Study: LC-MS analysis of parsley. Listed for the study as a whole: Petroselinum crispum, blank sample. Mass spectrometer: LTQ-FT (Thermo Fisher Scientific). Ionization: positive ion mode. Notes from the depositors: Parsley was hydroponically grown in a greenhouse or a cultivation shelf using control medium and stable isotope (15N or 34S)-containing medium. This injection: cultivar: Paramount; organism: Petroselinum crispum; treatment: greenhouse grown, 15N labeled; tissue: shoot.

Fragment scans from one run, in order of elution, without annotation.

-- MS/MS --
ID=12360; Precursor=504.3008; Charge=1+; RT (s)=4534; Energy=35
m/z,I
147.0763,3
163.0546,3
190.9287,5
207.0265,20
251.0648,39
263.0999,6
278.9734,6
295.0561,6
350.9099,10
368.9855,3
396.9684,5
426.6900,10
468.2674,19
469.0335,100

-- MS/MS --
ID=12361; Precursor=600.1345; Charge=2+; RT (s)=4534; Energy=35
m/z,I
457.0372,100
515.3670,4

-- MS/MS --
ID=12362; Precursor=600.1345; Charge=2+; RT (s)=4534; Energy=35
m/z,I
457.2777,100

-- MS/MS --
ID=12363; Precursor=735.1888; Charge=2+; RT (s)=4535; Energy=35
m/z,I
592.1147,100

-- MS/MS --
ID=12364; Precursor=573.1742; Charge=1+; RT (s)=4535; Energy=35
m/z,I
203.0474,32
204.0667,14
287.0535,100
288.0946,70
359.2390,8
371.1577,17
372.4117,8
373.2293,9
389.1969,8
430.0339,12
444.1436,9
499.3438,11
555.3494,42
556.3408,28

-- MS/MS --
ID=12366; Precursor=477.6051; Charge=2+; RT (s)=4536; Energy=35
m/z,I
271.1092,19
273.0847,10
286.0213,13
291.7415,11
335.2164,77
375.2991,15
379.2955,7
389.1573,14
415.3581,7
419.1596,12
454.7277,8
459.2132,100
460.3199,11
668.8915,38

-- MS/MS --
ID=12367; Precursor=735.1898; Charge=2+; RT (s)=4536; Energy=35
m/z,I
592.0883,100

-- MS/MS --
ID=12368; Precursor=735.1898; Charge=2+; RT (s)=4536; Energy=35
m/z,I
592.0615,100

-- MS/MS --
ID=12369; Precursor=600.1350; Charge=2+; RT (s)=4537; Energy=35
m/z,I
457.2856,100

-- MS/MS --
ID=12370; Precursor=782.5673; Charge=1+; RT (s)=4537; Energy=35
m/z,I
271.0314,54
438.2285,41
458.7051,60
465.5295,34
477.8700,39
502.3516,100
553.3943,31
568.2310,27
593.6595,26
620.5047,78
638.0941,46
681.2604,40
719.9878,27
763.9385,79

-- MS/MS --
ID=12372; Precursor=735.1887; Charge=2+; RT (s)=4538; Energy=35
m/z,I
592.0014,100

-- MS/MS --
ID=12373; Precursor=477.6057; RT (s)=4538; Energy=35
m/z,I
271.0726,15
272.0540,11
273.0043,12
286.1178,30
326.0819,12
334.2411,27
335.3269,43
392.7100,6
393.3667,8
415.2441,15
417.5101,12
456.5272,16
459.1956,100
460.1588,10

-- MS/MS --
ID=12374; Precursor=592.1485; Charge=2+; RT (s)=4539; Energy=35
m/z,I
449.2723,100
458.0985,14
459.2855,3

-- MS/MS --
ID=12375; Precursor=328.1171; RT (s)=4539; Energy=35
m/z,I
215.1211,3
227.1568,3
269.0672,100
286.1829,7
298.8255,3
307.1355,9
309.1917,30
310.2122,22
315.8569,4

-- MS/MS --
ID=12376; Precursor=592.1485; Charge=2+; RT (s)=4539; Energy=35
m/z,I
449.3375,100
457.8491,8
458.6064,8
459.5213,3
469.5401,3

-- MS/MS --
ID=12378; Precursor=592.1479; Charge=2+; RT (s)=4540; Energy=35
m/z,I
449.2599,100
457.9709,10
458.9471,6

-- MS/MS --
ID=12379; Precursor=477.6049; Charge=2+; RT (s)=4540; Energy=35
m/z,I
286.1270,36
287.2380,48
334.4976,32
335.2966,82
375.3674,25
382.9466,18
389.6329,13
415.1850,20
419.3497,31
433.9603,13
441.4377,13
459.3769,100
669.0553,71
669.9729,33

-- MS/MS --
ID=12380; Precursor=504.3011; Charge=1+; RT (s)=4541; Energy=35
m/z,I
147.0517,4
207.0301,8
208.0964,13
219.0299,4
251.0200,13
252.1201,25
301.0197,7
339.2144,10
340.0000,5
427.0652,7
427.9267,7
469.0950,21
470.0045,100
487.3481,5

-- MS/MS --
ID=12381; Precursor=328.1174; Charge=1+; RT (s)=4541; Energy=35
m/z,I
127.0326,3
129.0344,4
202.9175,3
213.0807,4
215.0720,4
249.2898,4
269.0953,100
286.0962,7
307.0101,11
309.2476,36
310.2875,22
316.1346,5

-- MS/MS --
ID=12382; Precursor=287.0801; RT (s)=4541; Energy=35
m/z,I
202.9718,100

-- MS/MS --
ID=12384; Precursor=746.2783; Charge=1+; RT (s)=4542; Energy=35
m/z,I
533.0126,27
559.5876,31
573.5489,45
583.1324,69
602.7855,33
640.1124,30
664.3138,30
672.1511,38
681.5406,50
682.3448,100
683.3600,46
687.7977,39
701.4385,66
728.4258,70

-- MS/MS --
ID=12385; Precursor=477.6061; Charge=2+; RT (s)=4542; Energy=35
m/z,I
254.9222,9
285.9545,34
287.1479,35
335.3401,49
363.4788,15
376.3880,13
389.3038,10
394.3135,13
419.2168,8
459.2475,55
460.2688,35
463.2082,9
669.0914,100
670.0920,50

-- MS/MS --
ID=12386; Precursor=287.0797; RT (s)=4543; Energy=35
m/z,I
202.9742,100

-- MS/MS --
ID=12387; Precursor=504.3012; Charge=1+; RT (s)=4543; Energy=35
m/z,I
206.9836,12
208.0564,14
219.0215,4
250.9998,15
252.0710,18
278.8518,7
295.9572,6
301.1845,6
339.7663,7
351.1273,4
352.0222,6
398.1927,4
469.2946,18
469.9207,100

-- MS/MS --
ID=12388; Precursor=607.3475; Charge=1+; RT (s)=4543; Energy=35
m/z,I
267.2489,19
269.2924,14
271.0125,47
303.1871,12
321.1283,12
339.2701,33
377.3159,20
395.3121,70
463.5097,58
464.1762,100
464.8432,29
475.0663,35
571.3725,30
589.3908,54

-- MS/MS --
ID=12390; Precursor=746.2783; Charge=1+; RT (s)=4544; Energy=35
m/z,I
337.4006,47
467.2911,61
537.2722,39
562.0125,48
573.4890,80
602.6248,100
615.3307,60
682.3528,51
685.5599,44
705.0407,45
709.3640,41
710.4084,57
715.0959,45
727.5200,55

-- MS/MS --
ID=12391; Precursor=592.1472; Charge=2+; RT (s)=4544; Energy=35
m/z,I
449.3378,100
457.7815,5
458.6477,11

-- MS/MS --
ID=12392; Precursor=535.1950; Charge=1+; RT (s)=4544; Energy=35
m/z,I
163.0035,46
176.8479,22
287.0868,23
343.4040,19
373.0700,33
387.0322,25
447.2280,21
476.2360,82
477.2952,27
488.9925,89
490.1703,30
491.0853,100
516.4575,19
517.4650,61

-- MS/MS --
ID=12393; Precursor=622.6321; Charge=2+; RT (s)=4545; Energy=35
m/z,I
286.0343,26
287.1582,16
479.1901,73
495.5442,100
496.2417,14
526.3272,8
604.2253,11
605.2835,7
671.1871,57
672.1580,84
673.0914,71
956.9861,26
957.9247,27
958.8926,14

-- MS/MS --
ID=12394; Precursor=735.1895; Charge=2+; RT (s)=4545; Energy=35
m/z,I
591.7698,5
592.4062,100

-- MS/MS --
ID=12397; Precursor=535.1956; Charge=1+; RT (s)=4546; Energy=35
m/z,I
177.0652,46
341.1274,15
343.1355,19
373.0137,76
433.2704,14
447.2324,47
474.2990,18
475.3503,41
476.1261,40
477.3135,17
489.1939,88
490.1083,28
491.1276,62
517.3318,100

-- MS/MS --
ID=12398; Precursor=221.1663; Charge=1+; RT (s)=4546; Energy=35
m/z,I
104.9260,26
122.9452,100

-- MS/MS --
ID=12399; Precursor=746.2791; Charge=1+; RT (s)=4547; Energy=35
m/z,I
377.0384,39
437.2055,49
465.5033,42
540.9991,35
567.1863,52
573.3697,48
581.2093,86
585.5732,39
659.8340,47
672.3076,36
682.4355,35
723.6472,40
729.4184,100
730.2409,40

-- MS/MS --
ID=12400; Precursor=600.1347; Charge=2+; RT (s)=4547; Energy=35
m/z,I
457.5944,100

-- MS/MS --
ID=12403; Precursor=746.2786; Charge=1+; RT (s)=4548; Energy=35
m/z,I
549.2064,43
557.3652,40
567.0490,52
580.6684,82
585.0023,36
592.7303,70
603.8660,59
649.0659,48
660.8471,40
673.5582,55
686.3309,58
689.1362,40
723.7265,56
729.2147,100

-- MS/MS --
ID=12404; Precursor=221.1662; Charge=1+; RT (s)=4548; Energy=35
m/z,I
104.9261,26
122.9373,100

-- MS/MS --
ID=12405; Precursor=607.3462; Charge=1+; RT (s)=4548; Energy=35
m/z,I
267.1345,29
269.1860,22
271.1382,73
303.2599,19
321.2988,19
339.2252,47
377.2300,28
395.2491,100
463.5095,82
464.3212,55
475.2349,43
553.3651,20
571.4140,47
589.4103,86

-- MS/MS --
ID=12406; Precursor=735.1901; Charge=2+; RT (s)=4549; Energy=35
m/z,I
592.3962,100

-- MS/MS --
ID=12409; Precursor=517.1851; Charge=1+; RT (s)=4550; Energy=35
m/z,I
161.0214,5
177.0271,52
199.0481,8
249.2459,4
271.2609,4
291.0917,38
323.1724,56
344.9887,5
355.0898,16
374.1387,4
375.0159,5
393.1963,6
485.1699,100
499.2764,18

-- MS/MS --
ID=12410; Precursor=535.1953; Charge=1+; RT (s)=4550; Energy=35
m/z,I
163.1209,39
277.2055,45
327.1863,30
353.1027,27
374.1761,39
393.2759,67
402.9830,27
417.4966,36
471.3964,42
473.7202,36
476.3893,56
478.4639,31
503.1931,30
518.3720,100

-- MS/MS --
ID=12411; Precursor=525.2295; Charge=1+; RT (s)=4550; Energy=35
m/z,I
276.9949,49
305.0930,21
334.1661,40
375.2538,25
393.3255,47
415.4018,91
436.3614,30
446.1170,24
452.2429,41
480.0057,41
490.4841,38
494.1688,23
508.3915,100
509.1422,30

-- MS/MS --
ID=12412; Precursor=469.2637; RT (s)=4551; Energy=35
m/z,I
184.1800,7
185.1192,25
249.3084,4
275.1166,5
312.2053,10
339.3129,6
356.2202,5
381.2928,6
411.2693,7
423.7176,4
426.9001,7
428.1349,11
437.4517,8
451.2926,100

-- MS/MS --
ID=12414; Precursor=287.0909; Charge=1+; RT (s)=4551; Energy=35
m/z,I
203.0605,100
203.9908,55

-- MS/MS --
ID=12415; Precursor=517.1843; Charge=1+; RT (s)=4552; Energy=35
m/z,I
177.0376,44
270.8744,4
291.1942,33
295.2050,3
319.3616,3
323.0975,100
347.4149,4
355.1306,5
385.1537,4
386.9684,4
453.4892,4
459.3975,5
485.2701,80
499.3306,21

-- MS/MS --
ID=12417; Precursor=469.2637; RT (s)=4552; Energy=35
m/z,I
184.9917,41
240.1434,7
286.9940,7
293.1096,8
301.0927,5
321.1326,5
335.3061,6
381.2213,4
405.3639,7
409.2613,5
411.2663,7
428.0361,18
449.2983,6
451.3211,100

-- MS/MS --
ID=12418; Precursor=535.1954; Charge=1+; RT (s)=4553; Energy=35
m/z,I
177.1761,40
297.2289,17
372.9908,18
374.3484,34
392.0960,38
475.0233,48
476.4611,40
477.2329,42
490.2913,44
491.1914,19
492.1597,72
512.7396,27
517.8030,59
518.5054,100

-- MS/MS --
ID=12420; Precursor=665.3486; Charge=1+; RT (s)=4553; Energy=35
m/z,I
453.2212,100

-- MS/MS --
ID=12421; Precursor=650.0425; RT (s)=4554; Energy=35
m/z,I
437.3220,38
449.3676,25
480.2712,24
506.5254,100
507.1786,26
537.1144,53
575.2249,24
586.1188,39
590.3509,37
604.2867,62
617.2763,56
631.1913,95
631.7971,37
632.4784,42

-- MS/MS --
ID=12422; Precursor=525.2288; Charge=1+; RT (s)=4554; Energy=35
m/z,I
318.2199,80
323.1422,41
333.6532,26
339.1458,30
367.2883,72
383.6584,33
400.3230,33
419.3355,30
467.1295,41
489.0424,31
497.7264,61
507.3234,100
508.2136,77
509.4683,51

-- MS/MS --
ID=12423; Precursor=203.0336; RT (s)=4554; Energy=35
m/z,I
130.9839,21
146.9069,48
159.0135,100
174.9678,32
185.0542,3

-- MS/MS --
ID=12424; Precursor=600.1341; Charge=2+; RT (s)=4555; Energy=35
m/z,I
457.1186,29
457.7732,100

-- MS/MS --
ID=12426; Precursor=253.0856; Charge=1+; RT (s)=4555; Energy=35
m/z,I
128.9822,10
150.9410,100
197.0747,5
225.0656,10
238.1397,21

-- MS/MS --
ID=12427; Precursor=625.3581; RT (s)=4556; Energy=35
m/z,I
267.1665,27
301.3548,27
339.1466,32
355.1998,19
377.2443,24
393.3518,21
463.4413,55
482.1418,35
537.1842,42
551.3262,30
565.3591,47
567.0407,23
607.2294,100
608.1383,19

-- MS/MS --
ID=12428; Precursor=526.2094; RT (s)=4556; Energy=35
m/z,I
237.0221,24
322.3796,21
382.7810,100
391.3898,20
437.3428,27
451.2561,20
457.3905,23
465.5239,32
467.2243,20
468.2772,24
480.3326,20
507.4798,69
508.2524,47
509.2932,54

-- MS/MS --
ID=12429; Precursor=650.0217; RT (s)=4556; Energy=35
m/z,I
271.0405,34
357.3465,10
422.3454,15
437.3530,20
459.2352,16
475.1901,24
491.4661,15
507.0107,19
591.2265,15
603.9368,26
614.0376,20
618.3226,12
631.2214,100
632.3675,25

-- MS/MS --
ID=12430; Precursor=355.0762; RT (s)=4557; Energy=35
m/z,I
145.0861,5
176.9482,17
224.8772,4
231.0144,4
267.1505,4
277.2191,4
295.2148,5
309.1427,6
323.0948,10
326.3652,32
327.3768,8
331.1516,5
336.2865,66
337.2359,100

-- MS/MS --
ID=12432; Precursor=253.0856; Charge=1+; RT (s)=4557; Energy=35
m/z,I
129.0556,9
150.9832,100
154.8468,3
167.1154,5
185.1672,3
197.1298,6
225.2436,9
235.0293,3
238.0828,17

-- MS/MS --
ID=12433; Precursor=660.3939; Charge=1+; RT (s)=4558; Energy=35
m/z,I
445.5351,7
446.3893,12
463.2830,25
464.2557,80
607.6141,18
608.4222,100
626.0324,4
643.3751,6

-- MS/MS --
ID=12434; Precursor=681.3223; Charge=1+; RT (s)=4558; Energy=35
m/z,I
286.1618,7
287.2443,3
301.1715,100
311.1449,4
423.3073,4
463.1549,4
469.1512,38
536.7304,7
537.5328,8
549.2197,33
595.3049,6
645.7233,5
662.6144,11
663.3917,10

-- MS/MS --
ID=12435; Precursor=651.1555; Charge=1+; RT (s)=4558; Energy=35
m/z,I
271.0366,100
433.1212,5
519.1001,63
565.0822,5

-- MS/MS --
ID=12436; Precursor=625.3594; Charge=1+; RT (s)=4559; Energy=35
m/z,I
269.1613,27
339.2565,29
395.1563,42
413.3184,24
437.3422,31
463.2682,58
481.8613,94
511.1382,50
535.1567,22
541.1427,37
551.3143,32
565.3100,24
567.3628,23
607.1716,100

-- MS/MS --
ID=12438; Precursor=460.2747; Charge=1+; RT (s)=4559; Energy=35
m/z,I
207.0873,16
294.8635,10
383.0747,6
424.1336,12
424.9821,100
442.3832,6

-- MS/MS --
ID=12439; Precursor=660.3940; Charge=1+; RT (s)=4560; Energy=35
m/z,I
445.3966,4
446.3636,18
463.3059,20
464.3490,65
590.4822,3
608.2719,100

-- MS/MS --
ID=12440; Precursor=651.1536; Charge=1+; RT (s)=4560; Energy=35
m/z,I
271.0453,100
433.1365,5
475.1326,4
519.1190,61
565.1016,5

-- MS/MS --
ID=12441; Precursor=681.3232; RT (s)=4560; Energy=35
m/z,I
258.1713,5
286.0544,10
301.1771,100
444.8863,4
451.0557,3
469.1475,45
504.9995,4
520.0065,5
535.9727,9
537.6003,6
549.0892,53
594.5973,4
595.3974,9
663.1974,6

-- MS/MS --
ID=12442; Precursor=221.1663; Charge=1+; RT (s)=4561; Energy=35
m/z,I
104.9280,23
106.0320,26
123.0098,87
123.9736,100
152.0392,3

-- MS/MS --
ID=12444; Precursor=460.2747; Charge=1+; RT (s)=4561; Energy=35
m/z,I
207.0500,13
294.8879,8
353.1860,4
382.3879,4
383.0745,5
423.8742,9
424.7945,100

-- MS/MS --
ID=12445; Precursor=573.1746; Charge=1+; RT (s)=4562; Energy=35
m/z,I
237.0686,19
287.1057,100
309.2673,24
311.3726,30
359.1266,20
371.2205,35
373.2024,30
383.1379,32
395.0772,20
429.6697,69
441.4034,37
443.3157,23
499.2834,27
555.2115,80

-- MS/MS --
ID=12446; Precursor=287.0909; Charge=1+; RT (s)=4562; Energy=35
m/z,I
203.1121,39
204.0110,100
205.0023,18

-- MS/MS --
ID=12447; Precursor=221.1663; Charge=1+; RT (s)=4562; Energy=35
m/z,I
104.9538,22
106.0582,25
123.0255,80
123.9725,100
152.0390,5

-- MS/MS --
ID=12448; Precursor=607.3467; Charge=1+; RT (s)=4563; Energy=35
m/z,I
269.2361,26
271.1609,23
272.1561,29
339.2538,32
340.2767,35
378.0424,42
395.1572,47
396.3171,100
463.5580,24
464.4221,59
475.9866,27
554.3062,26
572.2652,69
590.3524,98

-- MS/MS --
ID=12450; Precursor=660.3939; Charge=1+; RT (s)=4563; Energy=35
m/z,I
445.4086,21
463.2971,98
607.3134,100
625.1811,4

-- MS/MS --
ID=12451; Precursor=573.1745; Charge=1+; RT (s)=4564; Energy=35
m/z,I
255.2587,26
287.1368,67
315.0297,26
382.3627,26
407.2927,24
425.2104,37
429.7831,44
457.4579,43
483.2773,24
485.4330,27
499.5942,22
515.3682,34
537.1324,27
554.9318,100

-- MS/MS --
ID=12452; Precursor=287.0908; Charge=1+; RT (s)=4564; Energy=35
m/z,I
203.1176,42
204.0680,100
204.9670,18

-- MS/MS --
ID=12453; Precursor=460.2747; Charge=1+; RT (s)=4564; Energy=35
m/z,I
206.9963,9
207.9974,9
294.8578,5
295.8140,7
383.8489,8
425.1720,27
426.0185,100
443.2375,5

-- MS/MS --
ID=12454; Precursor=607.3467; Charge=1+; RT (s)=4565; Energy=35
m/z,I
267.1646,25
268.2026,23
272.1585,29
339.1530,35
340.2333,37
378.2358,29
395.2159,56
396.1993,94
464.4319,57
476.0690,40
480.3496,24
534.2484,24
572.4363,66
590.3416,100

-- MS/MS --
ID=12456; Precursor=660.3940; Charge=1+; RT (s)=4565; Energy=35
m/z,I
445.3193,20
463.3630,91
607.3969,100

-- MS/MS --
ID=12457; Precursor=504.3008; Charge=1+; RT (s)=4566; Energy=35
m/z,I
191.0018,5
206.9908,15
219.1068,6
250.9708,33
262.9455,8
278.9012,9
295.0654,9
306.9781,5
338.8464,13
351.0747,8
397.0249,7
426.7688,12
468.0830,14
468.9944,100

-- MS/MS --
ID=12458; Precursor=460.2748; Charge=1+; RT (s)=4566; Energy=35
m/z,I
207.0726,6
208.0275,9
295.0541,4
295.8824,5
383.9129,5
424.8109,14
425.8947,100
443.4580,4

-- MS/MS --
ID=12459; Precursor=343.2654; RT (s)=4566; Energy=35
m/z,I
307.2315,5
325.1986,100

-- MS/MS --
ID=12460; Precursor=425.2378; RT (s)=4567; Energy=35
m/z,I
205.1635,4
206.9919,4
237.2683,5
281.1628,6
291.3071,6
293.1707,9
295.0223,7
351.4067,6
365.4026,12
367.2498,6
379.2845,7
389.3674,7
393.3110,5
407.1899,100

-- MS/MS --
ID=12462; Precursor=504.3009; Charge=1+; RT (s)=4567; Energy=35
m/z,I
163.0083,5
190.9820,6
207.0257,21
219.0282,5
251.0763,42
262.9697,6
278.7740,9
295.1117,10
338.8793,13
350.8957,9
396.9522,6
426.8766,10
468.2253,32
468.8853,100

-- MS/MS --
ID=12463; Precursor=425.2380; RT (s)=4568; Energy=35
m/z,I
163.0824,4
281.1042,3
294.9610,5
307.1740,3
319.1525,4
337.3213,4
351.0440,4
365.1765,13
367.1031,7
369.3750,3
407.2864,100

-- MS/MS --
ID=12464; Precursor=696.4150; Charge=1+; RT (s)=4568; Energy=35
m/z,I
267.2358,17
317.9733,19
445.4285,18
478.4398,18
499.0192,26
517.0176,19
597.7076,16
604.5580,16
622.3541,16
660.8889,23
664.4950,16
677.4034,18
678.0955,100
679.2031,45

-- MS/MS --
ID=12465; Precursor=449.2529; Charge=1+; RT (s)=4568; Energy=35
m/z,I
248.9502,34
267.1259,64
281.2545,44
284.9747,44
287.2073,79
314.7175,27
367.8390,24
387.0945,69
391.4662,38
413.4305,33
421.4246,47
427.1718,22
431.3680,100
439.7642,31

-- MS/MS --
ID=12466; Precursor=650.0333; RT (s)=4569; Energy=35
m/z,I
271.9301,82
333.3303,40
398.2751,27
429.3141,60
461.5114,43
477.4755,30
517.3146,26
519.0121,35
573.2772,30
589.5082,57
604.3884,23
619.2811,24
631.4061,100
632.2198,39

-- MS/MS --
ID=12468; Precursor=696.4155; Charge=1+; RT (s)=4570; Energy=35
m/z,I
266.1311,65
267.2997,93
338.3629,43
340.0745,76
355.2539,63
417.3401,50
533.9658,44
537.1349,44
552.0652,55
630.0582,78
637.5001,43
660.9422,68
678.3961,100
679.3024,56

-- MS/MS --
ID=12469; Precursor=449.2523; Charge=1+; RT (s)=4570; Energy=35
m/z,I
165.1620,13
196.1355,13
249.1827,37
267.0407,79
270.1318,12
285.0844,32
287.3211,39
311.2060,14
314.8038,18
389.2472,35
391.2168,29
405.3897,13
431.2099,100
440.3469,22

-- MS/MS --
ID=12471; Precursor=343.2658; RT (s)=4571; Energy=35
m/z,I
307.3745,4
325.2258,100

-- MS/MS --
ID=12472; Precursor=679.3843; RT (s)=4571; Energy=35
m/z,I
271.1888,34
371.4553,30
393.2660,38
483.5493,32
495.1425,27
517.4055,41
519.2443,38
535.4167,48
549.4742,42
593.1613,40
605.1954,32
621.5402,28
633.4333,30
661.5159,100

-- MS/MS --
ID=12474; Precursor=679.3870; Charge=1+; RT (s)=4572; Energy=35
m/z,I
262.9767,20
271.1429,86
355.2618,17
419.3168,20
435.4496,21
475.1799,22
523.4114,26
535.1792,23
591.3316,29
601.6273,18
619.4593,33
622.0670,23
635.0139,35
661.2182,100
